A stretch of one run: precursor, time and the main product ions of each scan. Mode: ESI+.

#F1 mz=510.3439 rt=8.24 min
185.113(72)
196.129(47)
510.346(999)

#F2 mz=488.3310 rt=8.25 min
158.965(141)
199.067(66)
216.925(236)
226.948(99)
239.154(72)
485.402(66)
486.093(73)
488.334(999)

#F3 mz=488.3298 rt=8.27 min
149.043(142)
158.944(176)
216.915(300)
485.394(258)
486.342(138)
488.324(999)

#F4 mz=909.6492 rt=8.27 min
146.953(10)
146.986(29)
216.935(8)
226.949(26)
283.007(9)
368.881(11)
526.306(9)
577.515(16)
599.486(19)
600.495(16)
723.485(32)
724.500(23)
725.536(12)
774.529(9)
782.570(80)
783.568(33)
784.603(9)
909.648(999)

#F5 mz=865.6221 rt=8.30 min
146.942(11)
146.979(26)
184.068(31)
200.953(11)
226.957(14)
336.924(12)
599.516(11)
622.516(11)
625.507(13)
723.498(12)
745.484(14)
749.491(15)
782.541(18)
782.581(16)
804.525(16)
808.577(31)
809.564(11)
865.626(999)

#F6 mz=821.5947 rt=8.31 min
146.961(7)
146.982(23)
184.035(6)
184.072(105)
185.074(6)
599.515(7)
724.485(6)
782.577(5)
821.596(999)

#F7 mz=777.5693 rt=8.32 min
146.982(93)
184.073(239)
185.078(13)
467.242(7)
575.496(24)
576.500(7)
577.524(20)
597.485(44)
598.488(11)
599.500(32)
635.517(5)
721.478(24)
722.474(9)
723.493(24)
777.570(999)

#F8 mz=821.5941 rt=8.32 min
146.978(27)
164.002(9)
164.997(9)
184.073(220)
185.068(27)
191.989(13)
216.922(12)
226.953(17)
427.875(8)
470.828(9)
599.479(8)
642.593(9)
650.507(8)
694.521(10)
723.491(9)
745.449(9)
773.478(15)
821.598(999)

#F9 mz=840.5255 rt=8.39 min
146.980(697)
165.000(108)
184.073(999)
362.928(121)
430.908(108)
577.513(278)
597.472(161)
599.494(256)
600.507(121)
721.480(112)
723.480(425)
724.499(292)
782.455(114)
782.510(365)
782.555(767)
783.573(480)
784.510(105)
784.589(197)

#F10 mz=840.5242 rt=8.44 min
146.982(999)
184.074(658)
185.074(158)
226.956(201)
577.518(161)
597.457(87)
597.489(145)
599.498(292)
600.494(229)
723.489(402)
724.500(193)
780.557(113)
781.560(102)
781.605(82)
782.568(720)
783.556(266)
784.554(117)
784.593(133)

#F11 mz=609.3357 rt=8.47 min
135.001(49)
184.071(91)
200.949(204)
201.957(55)
218.927(51)
266.888(54)
283.262(411)
504.864(50)
607.308(76)
609.339(999)

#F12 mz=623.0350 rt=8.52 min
290.924(95)
331.955(147)
351.956(151)
353.953(115)
373.952(80)
393.969(311)
413.975(246)
415.973(97)
455.984(204)
457.983(110)
475.997(207)
477.991(339)
539.916(105)
540.011(999)
541.008(92)
558.017(387)
559.025(97)
623.035(893)

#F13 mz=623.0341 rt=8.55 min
289.947(108)
331.955(138)
351.960(161)
353.953(109)
373.966(78)
393.973(319)
395.965(164)
413.973(154)
415.972(201)
455.986(310)
457.979(102)
475.987(238)
477.983(452)
478.976(85)
540.007(988)
541.009(182)
558.013(386)
623.034(999)

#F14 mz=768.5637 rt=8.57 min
133.096(29)
146.982(170)
184.071(999)
185.073(67)
186.075(30)
203.178(71)
226.953(89)
330.285(37)
341.306(141)
342.301(48)
570.535(41)
571.540(43)
577.536(60)
599.490(59)
625.520(36)
627.524(227)
628.533(119)
723.495(76)

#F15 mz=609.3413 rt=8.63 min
132.991(43)
176.071(49)
200.952(442)
216.919(67)
218.915(54)
228.954(43)
281.886(45)
283.259(228)
284.267(93)
311.296(59)
336.911(57)
336.937(80)
362.876(44)
368.853(68)
607.364(53)
609.342(999)

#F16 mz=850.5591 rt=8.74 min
146.981(999)
164.993(124)
504.344(87)
575.494(110)
577.512(211)
578.523(96)
597.481(137)
599.488(267)
600.503(148)
721.466(155)
722.493(81)
723.491(369)
724.476(222)
780.541(189)
781.572(108)
782.564(872)
783.569(319)
784.585(209)

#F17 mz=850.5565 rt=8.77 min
109.103(131)
146.981(999)
164.993(150)
577.531(275)
597.486(139)
598.485(132)
599.513(473)
600.493(190)
601.496(97)
721.487(185)
723.390(112)
723.484(451)
724.501(206)
780.538(155)
782.465(186)
782.573(667)
783.556(374)
784.591(256)

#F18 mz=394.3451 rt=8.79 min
133.060(50)
134.097(152)
135.094(62)
156.108(57)
184.075(70)
190.015(50)
191.145(54)
394.348(999)

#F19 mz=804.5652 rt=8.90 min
146.980(919)
158.966(80)
176.066(68)
184.073(999)
200.956(104)
216.920(107)
226.951(143)
267.258(63)
465.243(89)
599.501(70)
603.500(127)
603.538(169)
621.490(184)
625.515(425)
745.468(93)
747.519(76)
749.509(294)
750.523(76)

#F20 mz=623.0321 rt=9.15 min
158.962(258)
216.916(291)
226.949(488)
248.926(111)
331.949(114)
393.977(260)
411.987(125)
413.971(308)
415.975(186)
455.985(184)
475.985(300)
477.976(322)
478.991(103)
540.000(795)
541.004(149)
558.013(411)
621.419(123)
623.032(999)

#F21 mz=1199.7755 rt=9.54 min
216.922(23)
226.953(22)
462.883(13)
601.934(14)
724.798(18)
726.835(25)
1197.735(38)
1197.767(42)
1199.777(999)

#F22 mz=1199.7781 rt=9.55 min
226.954(54)
316.888(17)
352.898(19)
682.826(20)
733.546(17)
1197.780(25)
1198.158(17)
1199.784(999)

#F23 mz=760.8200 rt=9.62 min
124.993(15)
158.964(52)
163.018(12)
184.071(999)
185.075(120)
186.083(15)
200.931(15)
206.897(16)
216.922(160)
218.917(32)
226.901(22)
226.951(281)
336.925(13)
352.893(37)
362.916(22)
420.858(16)
420.891(14)
422.875(13)

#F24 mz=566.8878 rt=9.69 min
120.988(53)
156.999(65)
158.963(727)
162.050(46)
162.994(48)
175.032(68)
176.065(122)
176.990(47)
179.097(47)
216.925(65)
226.951(999)
233.908(50)
278.909(52)
283.258(75)
294.921(120)
355.177(57)
497.389(48)

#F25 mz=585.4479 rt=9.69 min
122.977(30)
158.959(58)
175.035(38)
176.057(60)
190.918(41)
196.864(33)
206.882(33)
216.900(61)
216.923(54)
226.954(49)
248.883(29)
282.283(32)
529.377(107)
530.382(45)
585.451(999)

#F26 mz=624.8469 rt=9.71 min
158.965(131)
216.922(385)
218.921(131)
226.952(566)
308.948(40)
352.895(48)
393.969(48)
411.981(35)
415.941(38)
415.966(38)
455.999(40)
475.987(67)
477.979(54)
539.951(40)
540.000(155)
558.017(52)
622.033(999)
623.041(151)

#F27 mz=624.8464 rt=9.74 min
158.965(277)
216.925(349)
218.918(198)
226.952(618)
227.957(40)
274.915(42)
393.974(57)
395.972(49)
415.958(53)
455.964(72)
475.995(65)
477.988(156)
540.008(182)
557.962(47)
558.019(54)
559.025(40)
622.027(999)
623.033(271)

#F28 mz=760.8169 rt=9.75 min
158.964(127)
176.067(22)
184.074(999)
185.076(61)
190.920(24)
200.953(48)
206.893(25)
216.924(393)
218.915(110)
226.953(479)
270.980(20)
284.915(20)
294.934(64)
352.908(70)
362.923(41)
410.857(26)
420.882(29)
430.873(30)

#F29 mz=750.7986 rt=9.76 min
135.001(125)
158.964(227)
176.076(77)
206.893(125)
208.894(109)
216.922(999)
218.920(423)
226.920(126)
226.951(479)
270.977(74)
274.895(70)
284.904(123)
294.936(108)
342.879(112)
344.864(86)
352.887(158)
410.861(113)
420.893(93)

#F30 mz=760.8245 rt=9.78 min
158.963(87)
175.026(22)
184.028(26)
184.073(999)
185.082(26)
216.924(345)
218.917(77)
226.951(579)
227.956(50)
232.915(24)
284.906(38)
294.906(23)
294.940(28)
352.853(26)
352.896(120)
362.926(49)
420.883(75)
488.877(37)

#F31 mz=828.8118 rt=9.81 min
146.978(52)
158.965(123)
200.950(64)
216.924(403)
218.917(137)
226.912(74)
226.949(999)
227.951(58)
284.915(63)
294.928(113)
352.895(185)
362.931(80)
420.888(98)
422.896(56)
430.903(67)
430.918(81)
488.875(86)
559.518(77)

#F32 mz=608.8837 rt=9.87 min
134.998(151)
158.954(75)
200.951(999)
206.891(134)
208.891(85)
216.874(75)
216.925(358)
218.924(170)
226.952(200)
268.989(74)
270.978(303)
283.263(182)
336.929(232)
336.985(73)
355.065(107)
357.067(97)
404.921(111)
607.266(93)

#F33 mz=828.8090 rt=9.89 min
158.963(137)
165.104(90)
166.097(164)
167.068(85)
167.104(110)
216.920(796)
217.930(87)
218.917(261)
226.952(999)
227.950(89)
294.937(109)
352.890(238)
362.913(146)
420.876(237)
422.887(86)
430.914(96)
649.522(106)
685.430(98)

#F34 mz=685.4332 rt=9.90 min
685.433(999)

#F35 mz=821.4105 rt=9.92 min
153.138(21)
157.083(111)
158.087(25)
158.960(34)
176.064(22)
216.892(29)
216.924(135)
218.918(37)
226.949(184)
352.895(44)
410.847(27)
420.886(21)
685.286(27)
685.433(999)
686.248(25)
686.442(398)
687.438(79)
703.400(23)

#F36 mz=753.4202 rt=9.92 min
158.963(141)
208.887(69)
216.919(676)
218.919(254)
226.948(650)
227.951(90)
352.896(119)
354.889(88)
495.270(65)
496.280(90)
607.398(66)
685.269(92)
685.352(337)
685.431(999)
686.437(464)
687.303(66)
687.454(155)
710.377(83)

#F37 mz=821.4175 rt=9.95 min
158.960(181)
200.956(109)
208.896(98)
216.921(999)
218.917(259)
226.951(819)
294.939(83)
336.933(76)
342.867(135)
344.867(77)
352.890(265)
362.915(87)
412.862(136)
420.892(101)
636.953(75)
685.347(107)
685.441(723)
686.442(283)

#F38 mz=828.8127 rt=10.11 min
158.946(55)
158.966(300)
216.924(479)
218.919(157)
226.951(999)
227.944(62)
228.960(66)
284.915(72)
287.994(57)
294.933(98)
312.028(48)
352.897(321)
354.887(75)
362.929(114)
420.833(55)
420.888(195)
430.913(109)
488.877(51)

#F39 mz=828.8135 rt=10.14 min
158.965(203)
200.940(46)
216.922(436)
218.918(71)
226.949(999)
227.947(42)
284.907(66)
285.011(37)
294.944(82)
336.917(43)
352.895(315)
354.889(119)
362.931(170)
420.883(158)
422.888(68)
430.919(61)
524.921(36)
713.511(43)

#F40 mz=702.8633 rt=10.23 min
148.927(15)
156.972(15)
158.962(361)
176.066(24)
216.916(30)
224.057(16)
226.891(22)
226.951(999)
227.951(25)
228.950(42)
235.090(17)
270.968(17)
294.938(47)
298.014(14)
362.885(26)
362.925(108)
430.914(29)
577.333(14)

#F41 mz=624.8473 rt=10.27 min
158.968(270)
162.051(34)
216.921(461)
218.922(124)
226.902(35)
226.950(388)
352.894(38)
393.939(49)
393.974(49)
415.947(39)
476.009(40)
540.007(165)
557.967(47)
558.018(38)
621.793(36)
622.028(999)
622.956(42)
623.033(166)

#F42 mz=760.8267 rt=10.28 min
158.962(158)
184.071(345)
200.949(49)
216.924(403)
218.916(199)
226.903(66)
226.949(999)
227.949(57)
228.958(37)
294.914(63)
336.939(38)
352.895(140)
354.898(49)
362.916(57)
420.843(38)
420.882(93)
430.906(37)
708.097(37)

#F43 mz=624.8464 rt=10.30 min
135.004(37)
156.988(37)
158.923(47)
158.962(280)
216.922(404)
218.916(75)
226.952(515)
283.267(39)
294.939(33)
333.954(38)
339.342(36)
393.966(39)
455.975(47)
539.979(59)
540.015(185)
558.018(39)
622.033(999)
623.042(133)

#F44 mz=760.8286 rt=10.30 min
134.999(71)
158.964(298)
184.073(631)
200.948(68)
216.921(702)
218.919(272)
226.952(999)
227.950(73)
294.931(58)
298.024(61)
307.936(52)
352.859(90)
352.902(200)
353.031(63)
353.912(52)
354.898(84)
362.921(133)
420.888(159)

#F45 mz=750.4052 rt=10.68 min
135.003(38)
158.964(14)
216.914(24)
226.950(69)
270.978(32)
342.871(17)
653.317(16)
693.366(42)
695.337(21)
709.213(42)
709.380(999)
710.382(498)
711.208(16)
711.378(559)
712.219(23)
712.287(22)
712.375(170)
713.370(30)

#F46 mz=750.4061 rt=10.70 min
135.004(17)
158.966(16)
216.920(49)
218.906(15)
226.948(54)
270.972(16)
686.643(17)
693.275(17)
693.330(30)
709.163(17)
709.379(999)
710.138(20)
710.228(19)
710.383(457)
711.374(487)
712.388(137)
713.380(20)
750.401(35)

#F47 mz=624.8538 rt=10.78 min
148.981(41)
158.964(214)
200.955(41)
216.921(414)
218.074(83)
218.918(99)
226.950(712)
286.993(48)
294.942(56)
393.947(40)
475.993(58)
477.949(47)
477.988(102)
540.012(173)
557.994(80)
622.032(999)
622.944(61)
623.034(131)

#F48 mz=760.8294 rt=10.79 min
158.964(95)
184.074(310)
185.052(62)
200.957(70)
216.921(418)
226.908(103)
226.950(999)
242.931(40)
272.026(43)
286.928(43)
294.930(90)
352.892(127)
354.879(48)
420.887(70)
421.005(40)
423.043(43)
488.881(56)
507.377(41)

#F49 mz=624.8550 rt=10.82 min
158.964(220)
200.954(98)
216.921(603)
218.087(90)
218.918(82)
226.947(766)
227.959(79)
331.932(84)
393.984(90)
477.986(85)
540.004(251)
540.991(78)
558.018(82)
621.869(80)
621.911(78)
622.027(999)
622.970(86)
623.026(205)

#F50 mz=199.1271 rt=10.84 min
153.050(80)
153.080(75)
154.046(60)
157.040(50)
169.081(105)
173.042(65)
181.112(999)
182.116(114)

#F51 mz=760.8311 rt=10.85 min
158.961(215)
184.074(362)
185.073(45)
216.923(432)
218.912(165)
226.949(999)
227.947(58)
286.907(56)
287.159(48)
287.994(55)
294.931(120)
352.889(84)
353.904(52)
362.922(68)
404.912(51)
420.888(93)
422.858(50)
691.488(46)

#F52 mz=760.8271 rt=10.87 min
158.967(145)
176.057(73)
184.074(382)
200.953(126)
216.921(378)
218.921(138)
226.948(999)
227.955(74)
270.979(75)
282.969(54)
285.949(57)
352.847(54)
352.891(289)
353.043(52)
354.030(52)
354.895(87)
362.909(122)
420.878(107)

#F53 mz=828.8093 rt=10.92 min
158.965(182)
200.954(99)
213.054(52)
216.920(437)
218.914(73)
226.899(67)
226.946(999)
268.963(53)
282.989(68)
284.895(55)
286.969(56)
294.935(52)
352.895(185)
362.925(160)
416.980(50)
420.886(150)
430.914(95)
649.511(54)

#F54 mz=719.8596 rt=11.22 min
107.964(93)
135.003(112)
158.967(400)
175.029(74)
175.961(74)
176.068(203)
200.954(122)
208.830(64)
226.953(999)
243.944(158)
270.979(70)
310.925(73)
310.995(65)
312.043(127)
315.010(63)
362.933(76)
380.971(84)
383.021(62)

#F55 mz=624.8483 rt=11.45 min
158.959(242)
167.996(63)
216.921(241)
217.994(61)
218.920(70)
226.951(695)
245.987(70)
281.002(95)
334.948(58)
353.926(82)
455.988(59)
457.947(63)
477.988(142)
539.999(296)
558.015(110)
621.912(131)
622.022(999)
623.037(224)

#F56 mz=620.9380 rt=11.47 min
135.003(856)
158.961(999)
213.012(450)
216.905(545)
226.928(402)
226.955(696)
311.250(300)
331.948(286)
348.979(293)
413.981(341)
415.969(334)
418.160(256)
455.982(532)
475.996(324)
477.979(413)
539.986(886)
540.988(286)
558.012(283)

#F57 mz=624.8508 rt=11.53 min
158.966(135)
176.068(100)
200.950(202)
216.924(225)
218.925(93)
226.957(289)
228.952(60)
351.949(63)
393.972(82)
413.950(87)
415.945(97)
455.981(70)
476.003(68)
539.993(172)
558.006(116)
621.906(63)
622.027(999)
623.012(138)

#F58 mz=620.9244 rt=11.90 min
132.992(328)
158.959(579)
200.952(322)
212.968(222)
216.908(364)
217.081(319)
226.952(999)
243.940(290)
289.917(230)
297.270(299)
343.221(228)
455.957(236)
455.995(278)
475.993(609)
477.991(706)
539.995(780)
541.004(310)
557.997(260)

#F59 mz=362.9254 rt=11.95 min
158.915(58)
158.964(999)
161.018(58)
184.981(75)
226.950(407)
270.958(57)
360.238(55)
361.150(112)
361.237(66)

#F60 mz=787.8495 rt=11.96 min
107.966(90)
134.987(55)
158.965(405)
175.036(64)
176.064(218)
184.074(383)
200.960(70)
226.953(999)
243.942(300)
294.941(77)
299.123(57)
310.996(140)
312.033(146)
314.032(57)
362.918(92)
362.943(100)
379.909(74)
380.954(91)

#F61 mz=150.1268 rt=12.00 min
107.073(999)
116.055(267)
122.073(267)
122.094(664)
125.105(703)
137.100(228)
148.111(283)
150.123(582)

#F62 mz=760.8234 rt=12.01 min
135.004(115)
158.964(180)
176.061(49)
184.072(287)
216.923(182)
216.976(53)
218.917(46)
226.950(999)
270.963(86)
284.906(49)
284.998(54)
286.904(54)
352.903(121)
354.894(51)
354.959(71)
355.028(45)
362.927(96)
418.993(63)

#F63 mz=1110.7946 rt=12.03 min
158.963(77)
216.923(82)
226.951(999)
270.986(94)
294.939(225)
362.890(450)
362.924(687)
406.941(75)
430.908(936)
431.912(87)
498.904(476)
566.883(162)
568.906(74)
634.867(243)
634.910(134)
702.838(92)
702.866(113)
770.871(122)

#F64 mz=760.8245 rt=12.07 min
134.999(67)
158.965(251)
184.070(528)
216.922(398)
218.914(133)
226.952(999)
227.951(59)
228.954(46)
270.967(51)
281.000(36)
284.909(36)
286.895(59)
294.936(69)
336.912(37)
352.884(117)
354.872(36)
362.917(68)
420.878(64)

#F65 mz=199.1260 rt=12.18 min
97.070(40)
123.035(42)
148.975(204)
149.983(32)
150.972(118)
153.045(134)
153.078(38)
154.057(60)
169.050(89)
169.080(231)
170.094(62)
171.070(49)
173.041(51)
181.114(999)
182.086(41)
182.117(266)
183.102(66)
185.103(47)

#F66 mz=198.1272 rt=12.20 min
95.062(72)
123.033(67)
130.965(67)
148.977(999)
150.977(172)
153.051(59)
153.081(82)
154.059(76)
169.037(75)
169.074(216)
171.100(87)
173.041(74)
179.110(72)
181.068(80)
181.113(696)
182.107(95)
196.167(64)
198.128(60)

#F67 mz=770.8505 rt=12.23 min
158.964(134)
184.076(14)
226.951(999)
227.953(25)
228.959(12)
294.940(65)
362.927(208)
363.930(12)
430.914(105)
431.918(11)
498.898(23)
566.889(12)

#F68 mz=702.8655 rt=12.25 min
158.963(221)
184.075(19)
226.951(999)
227.955(25)
294.937(42)
362.926(117)
363.933(12)
430.913(53)

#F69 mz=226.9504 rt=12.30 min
121.964(42)
135.982(45)
137.089(41)
138.089(32)
141.066(29)
141.957(67)
155.973(32)
162.991(999)
163.996(121)
164.991(423)
172.104(29)
172.989(35)
174.983(87)
177.928(34)
186.002(70)

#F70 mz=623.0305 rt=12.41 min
289.942(60)
331.947(142)
351.960(75)
373.958(51)
393.968(242)
411.981(57)
413.974(140)
415.967(125)
455.988(192)
457.967(75)
475.998(236)
477.988(356)
478.987(79)
540.008(972)
541.013(129)
558.015(261)
559.021(51)
623.030(999)

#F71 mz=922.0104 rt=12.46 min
220.938(30)
288.928(31)
301.139(132)
302.154(49)
922.008(999)

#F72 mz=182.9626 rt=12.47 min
96.936(166)
97.968(695)
113.964(645)
116.969(626)
117.979(137)
118.942(248)
125.955(101)
129.979(103)
130.965(195)
131.973(999)
132.947(130)
132.967(227)
136.956(229)
140.958(137)
142.954(101)
148.960(529)
150.972(151)
154.963(212)

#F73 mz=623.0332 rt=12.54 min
289.938(61)
329.960(54)
331.954(101)
351.958(93)
353.958(72)
393.967(211)
395.969(62)
413.975(133)
415.974(138)
455.987(176)
457.978(63)
475.991(210)
477.990(417)
478.992(55)
540.007(999)
541.008(129)
558.016(316)
623.032(968)

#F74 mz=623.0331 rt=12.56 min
287.948(51)
289.944(69)
331.954(151)
351.961(62)
353.959(55)
393.969(251)
395.962(47)
413.979(137)
415.976(147)
455.987(185)
457.989(65)
475.994(242)
477.988(391)
478.991(47)
540.005(999)
541.007(110)
558.018(341)
623.034(915)

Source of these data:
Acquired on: maXis
Sample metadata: run type: blank; method: positive mode LC-MS/MS, maXis
Title: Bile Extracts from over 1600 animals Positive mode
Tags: Bile Acids, Animals, Bile Salts
